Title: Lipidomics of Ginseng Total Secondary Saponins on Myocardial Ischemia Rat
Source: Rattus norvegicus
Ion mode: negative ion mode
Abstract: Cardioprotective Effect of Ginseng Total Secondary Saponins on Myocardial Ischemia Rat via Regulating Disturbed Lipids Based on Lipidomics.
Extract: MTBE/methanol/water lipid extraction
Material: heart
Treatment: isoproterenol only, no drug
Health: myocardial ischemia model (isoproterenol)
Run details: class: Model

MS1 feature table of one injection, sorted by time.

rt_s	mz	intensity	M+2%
941	832.608	1.7e3	-
942	858.527	1.5e3	-
948	815.505	2.0e3	-
951	878.589	1.2e3	-
952	885.466	2.4e3	-
952	810.527	1.4e3	-
953	894.545	1.2e3	-
954	743.542	1.9e3	-
954	885.548	1.6e3	-
955	922.579	1.6e3	-
956	852.498	2.1e3	-
962	778.559	1.1e3	-
965	837.478	1.2e3	-
966	715.470	1.3e4	-
967	828.554	1.0e4	-
967	762.514	2.4e3	-
968	939.643	5.3e3	-
968	736.480	3.6e3	-
969	855.581	2.4e3	-
970	741.496	1.0e4	-
973	716.474	6.4e3	-
973	940.646	3.2e3	-
974	918.494	3.2e3	-
974	600.390	2.4e3	-
974	762.514	2.3e3	-
975	426.788	1.2e3	-
976	966.663	2.6e3	-
976	742.499	2.4e3	-
977	723.980	2.1e3	-
978	805.410	6.4e3	-
978	829.558	5.5e3	-
979	849.565	2.3e3	-
979	627.408	1.5e3	-
980	791.490	3.5e3	-
980	738.507	1.5e3	-
986	804.577	2.4e3	-
988	852.499	1.9e3	-
991	743.543	1.7e3	-
992	791.543	2.5e3	-
992	922.582	1.4e3	-
996	723.478	1.4e3	-
997	858.528	1.6e3	-
999	418.293	9.9e2	-
1001	829.559	4.8e3	-
1001	762.512	1.7e3	-
1002	966.662	2.8e3	-
1003	716.474	4.6e3	-
1008	918.495	3.4e3	-
1009	879.710	7.5e3	-
1013	875.598	1.4e3	-
1014	837.480	1.5e3	-
1016	742.499	2.3e3	-
1016	919.498	1.9e3	-
1017	791.490	3.5e3	-
1017	967.667	1.5e3	-
1018	791.544	1.6e3	-
1023	830.562	1.4e3	-
1030	725.510	1.9e3	-
1036	418.293	9.4e2	-
1037	723.479	1.2e3	-
1037	875.598	1.1e3	-
1040	828.570	2.6e3	-
1040	757.422	1.1e3	-
1044	966.664	2.3e3	-
1044	413.279	1.2e3	-
1050	725.510	2.1e3	-
1052	736.480	2.8e3	-
1053	905.579	1.7e3	-
1056	837.481	1.0e3	-
1058	849.566	1.6e3	-
1060	413.279	1.2e3	-
1073	849.566	1.5e3	-
1078	806.413	2.6e3	-
1080	742.541	1.2e3	-
1081	905.578	1.5e3	-
1081	854.597	1.4e3	-
1083	966.664	2.6e3	-
1086	941.640	1.8e3	-
1092	725.510	1.8e3	-
1092	837.481	1.2e3	-
1099	677.497	2.2e3	-
1100	413.279	1.3e3	-
1102	762.513	1.8e3	-
1103	830.593	1.7e3	-
1110	849.565	2.0e3	-
1110	967.665	1.8e3	-
1120	918.495	2.6e3	-
1121	600.390	2.1e3	-
1121	849.564	1.8e3	-
1121	864.485	1.1e3	-
1126	905.580	1.4e3	-
1131	966.664	2.2e3	-
1131	875.599	1.4e3	-
1133	941.640	1.4e3	-
1141	849.565	1.8e3	-
1141	905.580	1.5e3	-
1141	418.293	1.3e3	-
1145	413.279	9.3e2	-
1146	967.666	1.7e3	-
1152	806.414	2.1e3	-
